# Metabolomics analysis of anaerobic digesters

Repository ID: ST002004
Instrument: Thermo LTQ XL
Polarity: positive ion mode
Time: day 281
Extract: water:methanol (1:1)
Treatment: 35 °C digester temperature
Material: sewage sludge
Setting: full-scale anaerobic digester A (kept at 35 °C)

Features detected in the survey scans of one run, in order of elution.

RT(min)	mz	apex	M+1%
1.39	212.149	3.6e4	-
1.39	482.407	9.2e3	-
1.39	196.066	7.6e3	-
1.40	59.060	3.3e5	-
1.40	175.096	4.8e4	-
1.40	168.122	2.6e4	-
1.42	101.070	1.8e4	-
1.43	133.085	1.3e4	-
1.43	143.063	7.2e3	-
1.45	210.133	3.1e4	-
1.45	306.263	1.9e4	-
1.45	289.040	1.3e4	-
1.45	194.069	1.0e4	-
1.48	287.116	1.6e4	-
1.49	79.989	1.9e5	-
1.49	123.091	3.7e4	-
1.49	89.059	2.0e4	-
1.49	105.042	9.1e3	-
1.52	358.367	7.5e3	-
1.54	378.321	1.4e4	-
1.54	88.063	1.3e4	-
1.55	165.113	1.2e4	-
1.57	344.041	9.3e3	-
1.59	285.031	9.4e3	-
1.60	64.015	2.2e5	-
1.63	552.059	7.3e3	-
1.65	60.044	2.2e5	-
1.68	546.398	1.4e4	-
1.68	82.052	8.0e3	-
1.68	407.205	7.4e3	-
1.69	283.049	3.9e4	-
1.71	64.015	2.1e5	-
1.71	81.044	9.8e3	-
1.71	257.178	8.8e3	-
1.74	468.388	1.1e4	-
1.75	340.047	6.7e4	-
1.75	285.046	6.0e4	-
1.75	719.057	4.5e4	-
1.75	232.043	2.1e4	-
1.75	230.046	1.6e4	-
1.75	424.362	1.3e4	-
1.77	59.060	3.8e5	-
1.77	168.123	8.7e3	-
1.77	105.042	7.9e3	-
1.78	715.063	1.6e5	8
1.78	336.052	4.2e4	-
1.78	342.044	2.6e4	-
1.78	380.336	9.4e3	-
1.78	165.109	8.5e3	-
1.78	56.049	7.7e3	-
1.81	60.044	1.9e5	-
1.81	164.109	1.2e5	-
1.81	660.048	9.4e3	-
1.83	458.346	3.8e4	-
1.83	101.071	1.2e4	-
1.83	168.068	8.1e3	-
1.83	710.069	7.7e3	-
1.84	240.152	9.9e3	-
1.86	482.403	1.6e4	-
1.86	397.294	8.2e3	-
1.89	59.060	2.6e5	-
1.89	305.156	1.1e4	-
1.89	733.995	8.4e3	-
1.89	89.059	8.2e3	-
1.89	82.052	7.2e3	-
1.90	459.350	1.5e4	-
1.90	419.275	8.3e3	-
1.97	261.130	2.4e4	-
1.98	59.060	2.2e5	-
2.00	254.159	2.4e4	-
2.01	79.989	3.1e5	-
2.01	256.175	4.6e4	-
2.01	259.114	1.0e4	-
2.01	267.046	7.7e3	-
2.03	64.015	2.4e5	-
2.03	502.372	2.9e4	39
2.03	406.201	1.2e4	-
2.03	81.044	1.2e4	-
2.07	88.075	2.2e5	-
2.07	101.070	2.9e4	-
2.07	266.124	2.6e4	17
2.09	79.989	3.6e5	-
2.10	257.178	7.3e3	-
2.12	133.027	7.7e3	-
2.14	83.060	2.1e4	-
2.15	239.148	8.7e4	-
2.15	153.040	1.0e4	-
2.17	96.921	1.2e4	-
2.17	397.294	7.2e3	-
2.21	219.122	1.9e4	-
2.21	268.098	8.6e3	-
2.23	79.989	3.9e5	1
2.23	88.075	2.6e5	-
2.23	136.061	7.6e4	-
2.23	214.016	2.0e4	-
2.25	80.947	7.3e3	-
2.26	512.414	8.8e3	-
2.29	136.061	1.1e5	-
2.29	272.170	7.5e3	-
2.31	88.075	3.0e5	-
2.31	227.175	2.5e4	-
2.31	81.987	2.0e4	-
2.31	181.027	1.3e4	-
2.31	397.294	8.5e3	-
2.32	137.045	4.1e5	-
2.32	83.060	2.3e4	-
2.32	268.097	8.6e3	-
2.35	60.044	3.0e5	-
2.37	286.119	1.3e4	-
2.37	350.326	9.2e3	-
2.42	252.113	1.5e4	-
2.43	340.047	1.0e4	-
2.43	252.121	8.2e3	-
2.45	64.015	3.6e5	-
2.45	159.043	5.4e4	-
2.45	287.116	5.2e4	-
2.45	252.103	1.5e4	-
2.45	252.102	1.4e4	-
2.45	286.107	9.2e3	-
2.48	244.190	7.5e3	-
2.48	112.895	7.3e3	-
2.52	98.918	7.6e3	-
2.54	252.123	7.3e3	-
2.57	114.091	9.7e3	-
2.59	60.044	3.2e5	2
2.59	59.060	2.1e5	-
2.62	253.106	2.1e4	23
2.63	88.075	3.0e5	2
2.63	308.095	1.4e4	-
2.65	64.015	3.6e5	-
2.65	145.096	3.6e4	-
2.65	177.043	1.2e4	-
2.65	286.106	7.7e3	-
2.66	164.110	1.4e5	-
2.66	128.070	8.6e3	-
2.66	105.042	8.3e3	-
2.68	252.115	1.9e4	-
2.68	252.120	8.4e3	-
2.70	141.065	9.1e3	-
2.70	252.096	8.8e3	-
2.71	96.921	8.0e3	-
2.74	81.987	2.3e4	-
2.74	537.214	7.5e3	-
2.74	301.204	7.5e3	-
2.76	136.061	3.0e5	-
2.76	59.060	2.2e5	2
2.80	152.958	1.0e4	-
2.82	283.174	2.0e4	-
2.82	553.209	7.3e3	-
2.84	268.111	8.2e3	-
2.84	321.131	7.9e3	-
2.85	136.061	2.8e5	3
2.87	64.015	3.7e5	2
2.87	60.044	3.0e5	1
2.87	164.110	1.4e5	-
2.87	157.993	8.0e3	-
2.88	419.276	9.3e3	-
2.88	388.147	8.9e3	-
2.90	114.091	1.4e4	-
2.91	81.987	2.7e4	-
2.91	286.107	9.9e3	-
2.91	79.988	7.5e3	-
2.93	64.015	3.3e5	2
2.93	105.042	1.0e4	-
2.94	252.104	1.8e4	-
2.98	159.027	9.1e3	-
2.98	199.038	8.4e3	-
2.98	168.933	7.8e3	-
2.99	146.980	3.0e4	-
3.01	300.201	6.3e4	-
3.02	64.015	3.5e5	-
3.02	175.001	3.9e4	-
3.02	268.097	1.7e4	-
3.04	88.075	3.5e5	2
3.04	59.060	2.3e5	-
3.04	148.096	4.5e4	-
3.04	269.100	1.2e4	-
3.04	154.072	9.6e3	-
3.05	60.044	2.9e5	-
3.05	159.027	9.0e3	-
3.07	268.110	8.1e3	-
3.07	130.086	7.5e3	-
3.07	404.142	7.4e3	-
3.08	268.096	1.6e4	-
3.08	105.042	9.0e3	-
3.10	79.989	4.2e5	-
3.10	217.154	7.2e3	-
3.11	69.044	1.1e5	-
3.11	287.116	5.0e4	-
3.11	137.049	2.5e4	-
3.11	273.084	1.2e4	-
3.11	424.363	1.1e4	-
3.13	164.110	1.3e5	-
3.16	88.075	3.5e5	-
3.16	136.061	2.9e5	-
3.16	82.052	7.4e3	-
3.18	377.326	7.2e3	-
3.19	79.989	3.8e5	-
3.21	64.015	3.4e5	-
3.21	118.086	1.3e4	-
3.24	60.044	2.7e5	-
3.27	60.044	3.4e5	-
3.27	81.987	3.0e4	-
3.27	166.974	1.4e4	-
3.27	105.042	1.2e4	-
3.27	168.933	1.0e4	-
3.27	112.895	9.5e3	-
3.27	468.388	7.9e3	-
3.29	88.075	3.8e5	1
3.29	59.060	2.2e5	-
3.29	138.042	2.3e4	-
3.29	137.092	7.2e3	-
3.30	182.948	1.7e4	-
3.30	152.959	7.9e3	-
3.32	182.103	7.3e3	-
3.33	136.061	3.4e5	3
3.33	286.119	1.6e4	-
3.33	139.049	9.7e3	-
3.36	291.048	3.8e4	-
3.36	272.100	1.4e4	-
3.38	137.042	2.6e4	-
3.38	224.114	1.6e4	-
3.38	162.946	1.4e4	-
3.38	136.999	7.4e3	-
3.39	59.060	2.3e5	-
3.39	137.064	1.2e4	-
3.41	88.075	3.6e5	2
3.44	203.139	1.1e4	-
3.44	210.079	7.1e3	-
3.46	207.159	1.3e4	-
3.46	286.106	8.4e3	-
3.46	81.044	7.8e3	-
3.46	171.043	7.5e3	-
3.47	356.041	9.1e3	-
3.49	104.992	7.5e3	-
3.50	163.017	1.5e4	-
3.50	140.081	8.0e3	-
3.52	199.180	1.2e4	-
3.53	69.044	1.4e5	-
3.53	286.107	7.8e3	-
3.53	73.039	7.2e3	-
3.55	327.201	1.1e4	-
3.55	114.091	9.9e3	-
3.58	138.042	1.9e4	-
3.58	152.959	1.2e4	-
3.58	105.042	1.2e4	-
3.58	112.895	9.4e3	-
3.58	275.075	8.2e3	-
3.58	283.026	8.0e3	-
3.60	268.097	1.0e4	-
3.64	81.987	2.5e4	-
3.64	311.146	1.5e4	-
3.66	88.075	3.6e5	-
3.66	137.049	2.2e4	-
3.66	118.086	1.4e4	-
3.71	64.015	3.1e5	-
3.74	340.161	9.5e3	-
3.75	60.044	2.8e5	-
3.75	137.040	1.3e4	-
3.75	263.009	1.2e4	-
3.75	345.231	1.1e4	-
3.77	225.053	4.9e4	9
3.77	377.145	2.6e4	-
3.77	286.106	8.1e3	-
3.78	253.093	1.1e5	10
3.78	378.321	1.2e4	-
3.85	438.379	1.2e4	-
3.85	89.079	8.3e3	-
3.86	60.044	3.5e5	2
3.86	397.294	8.0e3	-
3.88	136.061	4.0e5	-
3.88	59.060	2.2e5	-
3.88	259.106	1.4e4	-
3.88	300.052	1.0e4	-
3.88	141.032	9.5e3	-
3.88	99.055	8.7e3	-
3.94	137.050	9.6e3	-
3.95	88.075	4.0e5	-
3.95	114.091	1.3e4	-
3.95	503.376	8.6e3	-
3.95	327.201	7.7e3	-
3.97	60.044	3.5e5	-
3.97	344.227	5.4e4	-
3.97	118.086	1.2e4	-
3.99	59.060	2.0e5	-
3.99	105.042	1.2e4	-
4.00	111.066	4.6e4	-
4.02	142.016	4.5e4	-
4.02	80.993	7.9e3	-
4.03	168.933	8.5e3	-
4.06	177.032	3.0e4	-
4.06	113.070	9.6e3	-
4.06	288.117	7.3e3	-
4.08	365.156	9.3e3	-
4.08	137.050	7.2e3	-
4.09	59.060	2.0e5	-
4.09	161.091	9.2e3	-
4.09	96.921	8.6e3	-
4.11	124.086	1.3e4	-
4.11	99.055	9.4e3	-
4.11	164.037	9.4e3	-
4.11	165.113	8.3e3	-
4.11	81.044	8.0e3	-
4.11	139.050	7.3e3	-
4.13	64.015	4.1e5	-
4.13	59.060	2.2e5	-
4.13	113.071	1.1e4	-
4.13	138.042	8.6e3	-
4.14	101.071	4.3e4	-
4.14	83.060	2.9e4	-
4.14	356.352	8.0e3	-
4.16	286.107	9.9e3	-
4.17	88.075	4.0e5	-
4.17	269.087	2.9e5	-
4.17	287.116	5.9e4	-
4.17	286.118	1.7e4	-
4.17	105.042	1.1e4	-
4.17	350.326	1.1e4	-
4.19	358.367	1.0e4	-
4.19	171.043	7.2e3	-
4.20	242.113	2.5e4	-
4.22	325.073	7.4e3	-
4.23	88.075	4.0e5	-
4.25	60.044	2.8e5	-
4.28	89.079	8.4e3	-
4.30	159.043	7.0e4	-
4.30	226.180	1.7e4	-
4.30	123.091	1.4e4	-
4.31	59.060	2.0e5	-
4.33	64.015	3.9e5	-
4.33	244.190	4.9e4	15
4.33	286.120	1.1e4	-
4.33	391.283	9.8e3	-
4.34	105.042	7.6e3	-
4.37	126.066	3.3e4	-
4.39	112.050	9.3e3	-
4.42	59.060	2.2e5	-
4.42	165.113	8.4e3	-
4.42	230.174	7.3e3	-
4.44	114.091	1.6e4	-
4.45	372.035	1.2e4	-
4.45	178.072	7.3e3	-
4.47	213.054	1.3e4	-
4.48	64.015	4.1e5	-
4.48	88.075	4.0e5	-
4.48	164.110	1.6e5	-
4.48	171.149	6.4e4	-
4.48	113.071	9.8e3	-
4.48	193.143	7.4e3	-
4.50	459.350	8.4e3	-
4.51	79.991	7.2e3	-
4.55	59.060	2.3e5	2
4.58	64.015	4.1e5	-
4.58	207.159	1.2e4	-
4.58	152.959	8.9e3	-
4.59	137.048	1.1e4	-
4.59	80.993	8.4e3	-
4.62	286.119	1.9e4	-
4.62	286.107	1.4e4	-
4.66	89.079	9.4e3	-
4.67	268.097	1.3e4	23
4.67	288.117	9.3e3	-
4.69	179.972	1.3e4	-
4.69	286.106	1.2e4	-
4.70	59.060	2.4e5	-
4.70	193.143	9.4e3	-
4.70	96.921	7.4e3	-
4.73	111.066	2.1e4	-
4.73	112.050	8.1e3	-
4.76	307.043	4.1e4	-
4.76	105.042	1.2e4	-
4.76	164.056	9.1e3	-
4.76	124.087	7.8e3	-
4.78	165.113	1.2e4	-
4.79	64.015	3.8e5	-
4.81	88.075	3.7e5	-
4.81	284.098	1.1e4	-
4.83	59.060	2.5e5	1
4.83	242.080	2.9e4	-
4.83	270.091	2.1e4	-
4.83	325.072	7.1e3	-
4.84	60.044	3.5e5	-
4.84	80.947	8.2e3	-
4.86	88.075	3.8e5	-
4.89	74.096	6.2e4	-
4.89	65.019	9.6e3	-
4.90	164.110	2.1e5	-
4.92	69.044	1.3e5	-
4.92	198.185	3.6e4	-
4.92	371.298	1.1e4	-
4.97	164.109	2.1e5	-
4.97	161.091	1.5e4	-
4.98	141.065	1.4e4	-
5.00	286.107	2.1e4	-
5.00	570.456	8.6e3	-
5.01	60.044	3.6e5	-
5.03	164.110	2.3e5	-
5.03	286.119	1.7e4	-
5.04	144.981	9.7e4	-
5.06	268.096	1.5e4	-
